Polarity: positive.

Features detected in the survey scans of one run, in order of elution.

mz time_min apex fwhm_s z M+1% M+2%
139.984 10.99 4.8e1 7 - - -
139.018 10.99 8.1e0 3 - - -
184.984 11.00 3.4e1 17 - - -
102.092 11.01 1.5e1 3 - - -
278.215 11.02 3.7e1 2 - - -
223.987 11.02 1.3e1 5 - - -
351.146 11.02 9.1e0 3 - - -
241.885 11.03 4.0e1 14 - - -
154.990 11.03 2.8e1 4 - - -
140.993 11.04 2.1e1 5 - - -
201.004 11.04 1.9e1 14 - - -
112.960 11.04 1.2e1 4 - - -
100.507 11.04 4.2e1 42 - - -
111.518 11.04 2.9e1 15 - - -
143.956 11.04 2.8e1 7 - - -
144.981 11.05 1.1e1 11 - - -
182.978 11.06 3.0e1 4 - - -
159.958 11.06 8.7e0 3 - - -
115.965 11.07 3.5e1 5 - - -
169.980 11.07 1.6e1 6 - - -
137.986 11.09 7.1e0 8 - - -
302.966 11.09 9.1e0 3 - - -
128.952 11.10 4.3e1 7 - - -
142.961 11.10 1.2e1 5 - - -
102.095 11.10 1.1e1 4 - - -
140.997 11.11 2.0e1 7 - - -
138.983 11.11 1.3e1 4 - - -
527.242 11.11 1.3e1 8 - - -
145.927 11.13 8.1e0 5 - - -
307.194 11.14 7.1e0 6 - - -
154.991 11.15 3.5e1 8 - - -
112.962 11.15 1.8e1 10 - - -
113.015 11.15 1.7e1 4 - - -
101.070 11.15 8.8e0 5 - - -
186.964 11.15 4.1e1 4 - - -
125.963 11.15 7.1e0 3 - - -
114.014 11.16 8.2e0 5 - - -
505.257 11.17 3.9e1 10 - - -
488.231 11.18 1.3e1 4 - - -
487.241 11.19 3.5e1 9 - - -
115.961 11.19 2.4e1 6 - - -
169.978 11.19 1.7e1 5 - - -
142.959 11.19 1.2e1 4 - - -
213.886 11.19 9.1e0 5 - - -
559.182 11.20 1.2e1 4 - - -
110.518 11.20 1.0e1 5 - - -
149.021 11.20 7.1e0 4 - - -
201.008 11.21 1.6e1 11 - - -
143.961 11.22 3.1e1 9 - - -
452.237 11.22 1.9e1 3 - - -
300.982 11.22 9.1e0 5 - - -
111.520 11.23 3.4e1 7 - - -
112.517 11.23 2.3e1 20 - - -
113.017 11.24 1.8e1 11 - - -
487.257 11.25 1.4e1 3 - - -
581.281 11.26 1.2e1 3 - - -
111.523 11.26 3.7e1 7 - - -
169.975 11.26 1.4e1 3 - - -
596.305 11.26 1.3e1 4 - - -
635.206 11.27 3.6e1 7 - - -
117.959 11.27 1.8e1 3 - - -
115.964 11.28 3.5e1 17 - - -
128.952 11.28 3.4e1 8 - - -
102.091 11.28 1.4e1 15 - - -
101.072 11.28 1.0e1 4 - - -
130.968 11.30 3.0e1 7 - - -
100.010 11.30 1.4e1 12 - - -
596.292 11.31 1.4e1 5 - - -
223.982 11.31 8.1e0 5 - - -
125.965 11.31 6.8e0 5 - - -
636.188 11.32 1.0e1 3 - - -
142.962 11.33 1.2e1 3 - - -
139.987 11.34 4.2e1 21 - - -
130.967 11.34 3.3e1 33 - - -
637.201 11.34 1.5e1 5 - - -
775.441 11.34 7.1e0 5 - - -
102.094 11.35 1.4e1 5 - - -
156.995 11.35 1.3e1 5 - - -
143.959 11.36 3.5e1 5 - - -
633.199 11.36 2.9e1 5 - - -
523.286 11.36 2.5e1 5 - - -
140.994 11.36 1.9e1 6 - - -
117.962 11.36 1.0e1 4 - - -
184.984 11.37 3.9e1 15 - - -
127.964 11.37 6.4e0 3 - - -
101.069 11.37 1.3e1 3 - - -
186.958 11.38 4.4e1 6 - - -
243.889 11.38 1.5e1 6 - - -
112.963 11.39 1.4e1 3 - - -
114.973 11.39 1.0e1 6 - - -
110.515 11.40 8.1e0 5 - - -
261.216 11.41 1.2e1 7 - - -
561.287 11.41 1.0e1 3 - - -
143.962 11.42 3.2e1 5 - - -
145.957 11.42 1.3e1 3 - - -
156.981 11.42 1.2e1 4 - - -
523.283 11.42 2.5e1 4 - - -
169.974 11.42 1.2e1 5 - - -
334.244 11.43 2.2e1 6 - - -
169.978 11.43 1.5e1 7 - - -
117.960 11.43 1.2e1 5 - - -
110.520 11.43 1.0e1 6 - - -
337.262 11.45 1.8e1 4 - - -
366.365 11.45 1.0e1 4 - - -
101.066 11.45 9.1e0 5 - - -
288.128 11.46 8.1e0 4 - - -
469.237 11.47 4.7e1 4 - - -
452.234 11.47 2.6e1 4 - - -
102.092 11.47 1.4e1 6 - - -
412.206 11.48 1.2e1 4 - - -
488.246 11.48 2.9e1 10 - - -
288.629 11.48 1.1e1 5 - - -
336.268 11.49 2.7e1 4 - - -
101.507 11.49 9.1e0 9 - - -
111.981 11.50 2.0e1 7 - - -
165.987 11.50 1.6e1 4 - - -
258.891 11.50 1.1e1 7 - - -
562.169 11.50 7.1e0 5 - - -
100.011 11.51 1.6e1 3 - - -
115.967 11.52 2.8e1 7 - - -
561.179 11.52 2.0e1 7 - - -
128.952 11.53 3.3e1 10 - - -
140.991 11.53 2.3e1 10 - - -
101.010 11.53 1.0e1 7 - - -
528.233 11.53 8.1e0 6 - - -
469.233 11.53 5.2e1 4 1 35 -
569.227 11.53 1.2e1 4 - - -
114.968 11.53 9.1e0 5 - - -
637.212 11.53 8.1e0 5 - - -
169.974 11.53 8.1e0 4 - - -
241.884 11.54 2.8e1 5 - - -
102.090 11.54 1.5e1 5 - - -
159.969 11.54 1.1e1 4 - - -
632.196 11.54 9.1e0 4 - - -
184.980 11.55 3.1e1 4 - - -
142.959 11.55 9.2e0 4 - - -
289.630 11.55 6.7e0 4 - - -
186.960 11.56 4.1e1 3 - - -
537.306 11.56 3.0e1 4 - - -
507.273 11.56 2.5e1 5 - - -
137.971 11.56 1.0e1 6 - - -
261.218 11.57 2.1e1 7 - - -
287.624 11.58 1.5e1 4 - - -
568.217 11.58 1.4e1 5 - - -
113.015 11.59 2.0e1 5 - - -
101.509 11.59 9.1e0 6 - - -
241.888 11.59 2.8e1 5 - - -
452.233 11.59 1.1e1 4 - - -
619.256 11.59 1.1e1 6 - - -
142.995 11.60 1.4e1 3 - - -
169.973 11.62 1.5e1 5 - - -
184.985 11.64 3.9e1 9 - - -
597.303 11.64 2.7e1 5 - - -
635.194 11.64 1.7e1 10 - - -
165.983 11.64 1.3e1 10 - - -
579.289 11.64 5.2e1 6 - - -
154.989 11.64 2.6e1 5 - - -
632.187 11.64 7.1e0 6 - - -
138.984 11.65 1.1e1 6 - - -
128.951 11.66 3.0e1 10 - - -
102.093 11.66 1.3e1 9 - - -
101.504 11.66 1.0e1 6 - - -
117.958 11.67 1.5e1 14 - - -
163.995 11.67 8.1e0 3 - - -
262.219 11.67 7.1e0 3 - - -
115.964 11.68 2.9e1 9 - - -
598.298 11.69 9.1e0 4 - - -
126.964 11.70 9.1e0 6 - - -
149.953 11.70 8.7e0 7 - - -
280.251 11.72 8.1e0 3 - - -
279.232 11.73 4.6e1 10 - - -
154.993 11.73 3.5e1 5 - - -
101.505 11.75 1.2e1 3 - - -
282.913 11.76 7.1e0 5 - - -
101.007 11.78 7.1e0 7 - - -
125.971 11.79 1.2e1 2 - - -
163.991 11.79 1.1e1 4 - - -
522.274 11.80 4.7e1 10 - - -
579.286 11.80 1.3e1 3 - - -
126.972 11.80 9.1e0 5 - - -
140.956 11.81 1.1e1 4 - - -
496.338 11.83 3.3e1 5 - - -
282.905 11.84 1.0e1 5 - - -
144.979 11.86 1.2e1 7 - - -
110.521 11.86 9.7e0 3 - - -
112.956 11.86 9.0e0 3 - - -
313.902 11.86 7.6e0 4 - - -
185.987 11.87 8.1e0 6 - - -
165.983 11.88 2.2e1 7 - - -
111.867 11.88 1.0e1 5 - - -
748.540 11.89 9.1e0 5 - - -
130.964 11.90 2.2e1 5 - - -
616.462 11.90 1.7e1 10 - - -
195.994 11.90 7.1e0 3 - - -
101.508 11.91 9.1e0 7 - - -
660.495 11.92 1.2e1 5 - - -
621.430 11.93 1.0e1 6 - - -
101.008 11.93 7.1e0 4 - - -
143.962 11.94 4.4e1 28 - - -
572.431 11.94 2.3e1 5 - - -
101.069 11.94 1.4e1 5 - - -
555.410 11.94 1.4e1 2 - - -
542.418 11.94 1.4e1 4 - - -
114.968 11.94 1.1e1 8 - - -
155.969 11.94 7.1e0 3 - - -
489.260 11.95 3.2e1 10 - - -
433.226 11.95 1.7e1 4 - - -
274.860 11.95 7.1e0 5 - - -
115.964 11.96 3.6e1 34 - - -
128.950 11.96 2.8e1 5 - - -
241.885 11.97 3.0e1 4 - - -
102.090 11.97 1.3e1 6 - - -
110.515 11.97 1.0e1 6 - - -
243.882 11.97 1.6e1 4 - - -
245.875 11.97 1.1e1 5 - - -
415.293 11.98 2.1e1 5 - - -
111.978 11.98 2.0e1 7 - - -
528.413 11.99 4.5e1 4 - - -
145.954 11.99 2.5e1 5 - - -
223.988 11.99 1.7e1 4 - - -
499.412 11.99 1.0e1 4 - - -
454.369 12.00 4.0e1 3 - - -
533.357 12.00 1.6e1 5 - - -
117.961 12.00 1.4e1 19 - - -
126.960 12.00 7.1e0 8 - - -
128.953 12.01 3.0e1 7 - - -
242.898 12.02 8.0e0 6 - - -
112.517 12.02 2.9e1 16 - - -
467.349 12.02 2.1e1 6 - - -
112.964 12.02 1.4e1 3 - - -
528.401 12.03 4.1e1 6 1 46 -
423.323 12.03 3.4e1 3 - - -
186.964 12.04 4.1e1 5 - - -
489.342 12.04 2.7e1 3 - - -
169.982 12.04 1.2e1 3 - - -
485.380 12.05 1.9e1 3 - - -
178.991 12.05 9.8e0 3 - - -
499.401 12.05 7.1e0 4 - - -
415.306 12.06 2.2e1 3 - - -
142.983 12.06 1.5e1 4 - - -
243.884 12.07 2.1e1 3 - - -
313.231 12.08 2.5e1 4 - - -
446.316 12.08 1.8e1 4 - - -
158.000 12.08 1.2e1 6 - - -
184.984 12.08 3.9e1 17 - - -
397.343 12.08 1.3e1 4 - - -
114.015 12.08 9.1e0 4 - - -
424.351 12.09 4.9e1 4 - - -
130.964 12.09 2.1e1 5 - - -
352.309 12.09 1.1e1 6 - - -
454.368 12.10 5.3e1 5 - - -
182.971 12.10 4.1e1 6 - - -
245.877 12.10 1.3e1 3 - - -
102.092 12.11 1.1e1 3 - - -
201.013 12.12 1.3e1 6 - - -
163.992 12.12 9.1e0 3 - - -
169.981 12.12 7.1e0 4 - - -
140.995 12.13 3.1e1 10 - - -
223.989 12.13 2.2e1 5 - - -
393.322 12.13 1.0e1 8 - - -
243.888 12.15 2.6e1 5 - - -
187.969 12.15 7.1e0 5 - - -
100.954 12.16 6.6e0 5 - - -
115.967 12.17 3.3e1 7 - - -
140.991 12.17 2.4e1 4 - - -
459.336 12.17 1.1e1 8 - - -
372.262 12.17 7.1e0 5 - - -
597.299 12.18 1.5e1 7 - - -
433.237 12.18 9.1e0 5 - - -
128.950 12.19 2.4e1 9 - - -
580.280 12.19 1.1e1 7 - - -
142.991 12.19 1.6e1 8 - - -
110.520 12.19 1.2e1 5 - - -
256.908 12.19 1.1e1 3 - - -
523.362 12.20 2.1e1 8 - - -
101.008 12.21 1.1e1 6 - - -
528.409 12.21 9.1e0 5 - - -
579.297 12.22 3.8e1 7 - - -
108.961 12.22 1.1e1 3 - - -
488.357 12.22 1.0e1 4 - - -
186.969 12.23 4.0e1 8 - - -
394.351 12.23 1.5e1 4 - - -
156.992 12.23 1.2e1 6 - - -
169.980 12.23 1.2e1 4 - - -
113.014 12.24 2.7e1 31 - - -
142.985 12.24 1.8e1 5 - - -
182.972 12.25 4.8e1 10 - - -
241.881 12.25 4.2e1 6 - - -
140.993 12.25 2.9e1 5 - - -
100.010 12.25 1.7e1 16 - - -
143.958 12.26 4.2e1 9 - - -
154.985 12.26 3.1e1 3 - - -
101.070 12.26 1.3e1 7 - - -
117.957 12.27 1.5e1 4 - - -
256.912 12.27 1.5e1 5 - - -
201.006 12.27 1.4e1 12 - - -
184.985 12.28 4.3e1 9 - - -
394.350 12.29 1.0e1 3 - - -
243.883 12.30 2.2e1 11 - - -
140.998 12.30 3.0e1 4 - - -
371.276 12.30 1.1e1 5 - - -
142.958 12.30 9.3e0 3 - - -
223.983 12.31 1.3e1 4 - - -
145.953 12.32 2.1e1 16 - - -
137.963 12.35 1.2e1 4 - - -
433.235 12.35 1.0e1 7 - - -
241.883 12.36 3.0e1 3 - - -
154.992 12.36 2.6e1 3 - - -
112.519 12.36 1.8e1 5 - - -
138.979 12.37 1.5e1 3 - - -
223.987 12.38 2.2e1 7 - - -
167.982 12.39 8.1e0 4 - - -
241.886 12.40 3.6e1 7 - - -
112.965 12.40 1.6e1 5 - - -
154.964 12.40 1.3e1 5 - - -
110.521 12.40 9.1e0 5 - - -
115.963 12.41 3.1e1 6 - - -
110.517 12.41 8.1e0 6 - - -
149.954 12.42 1.1e1 5 - - -
100.958 12.42 9.1e0 5 - - -
112.085 12.42 7.1e0 5 - - -
111.977 12.43 9.2e0 3 - - -
112.515 12.44 2.6e1 18 - - -
144.980 12.44 1.4e1 9 - - -
433.228 12.44 1.0e1 4 - - -
556.426 12.45 9.1e0 4 - - -
102.089 12.46 9.1e0 7 - - -
100.010 12.47 2.2e1 6 - - -
178.997 12.48 1.0e1 3 - - -
111.519 12.50 4.7e1 63 - - -
159.964 12.50 1.0e1 7 - - -
130.967 12.52 1.9e1 6 - - -
512.417 12.52 1.6e1 3 - - -
111.977 12.52 1.0e1 4 - - -
101.069 12.52 1.6e1 2 - - -
473.352 12.52 1.4e1 3 - - -
100.959 12.52 7.2e0 5 - - -
112.964 12.54 9.1e0 6 - - -
184.982 12.55 4.4e1 11 1 21 -
115.966 12.55 3.6e1 23 - - -
113.015 12.55 3.1e1 18 - - -
140.958 12.55 1.4e1 3 - - -
149.021 12.56 2.6e1 8 - - -
114.970 12.56 8.1e0 6 - - -
241.883 12.57 3.9e1 15 - - -
145.961 12.57 2.0e1 5 - - -
158.959 12.58 4.1e1 4 - - -
101.508 12.60 1.1e1 6 - - -
241.887 12.61 3.5e1 4 - - -
130.963 12.61 1.3e1 9 - - -
284.911 12.61 1.2e1 2 - - -
451.362 12.61 9.1e0 4 - - -
145.956 12.62 2.0e1 4 - - -
213.893 12.62 7.1e0 4 - - -
303.880 12.62 6.3e0 6 - - -
258.901 12.63 1.3e1 6 - - -
182.190 12.63 8.4e0 4 - - -
140.994 12.63 3.2e1 17 - - -
142.988 12.63 1.9e1 13 - - -
114.014 12.63 8.1e0 3 - - -
313.902 12.65 1.1e1 4 - - -
108.962 12.66 1.2e1 8 - - -
495.385 12.67 7.1e0 5 - - -
138.980 12.68 1.4e1 8 - - -
513.426 12.68 9.1e0 4 - - -
408.371 12.68 6.9e0 4 - - -
473.339 12.69 2.2e1 10 - - -
114.014 12.69 1.1e1 3 - - -
114.973 12.69 9.5e0 4 - - -
468.393 12.70 1.8e1 4 - - -
130.970 12.71 1.4e1 9 - - -
178.988 12.71 1.1e1 5 - - -
223.987 12.72 3.1e1 14 - - -
165.986 12.72 2.4e1 5 - - -
160.973 12.72 6.3e0 6 - - -
154.964 12.73 1.8e1 8 - - -
380.338 12.73 1.1e1 2 - - -
184.985 12.74 5.1e1 18 - - -
394.350 12.74 8.1e0 3 - - -
101.071 12.75 1.4e1 11 - - -
169.979 12.75 7.1e0 6 - - -
186.969 12.76 4.7e1 3 - - -
178.993 12.76 1.2e1 7 - - -
438.381 12.76 1.1e1 4 - - -
496.416 12.77 8.1e0 4 - - -
102.506 12.78 7.1e0 10 - - -
102.128 12.80 7.1e0 3 - - -
112.516 12.81 3.2e1 31 - - -
165.990 12.81 1.9e1 5 - - -
245.880 12.81 1.4e1 4 - - -
140.993 12.82 3.4e1 12 - - -
245.878 12.82 1.4e1 8 - - -
111.980 12.82 1.4e1 2 - - -
117.961 12.83 1.7e1 19 - - -
130.968 12.83 1.2e1 2 - - -
101.007 12.84 1.1e1 7 - - -
241.882 12.85 3.8e1 7 - - -
145.956 12.85 2.6e1 6 - - -
100.012 12.86 1.9e1 16 - - -
125.964 12.86 1.6e1 3 - - -
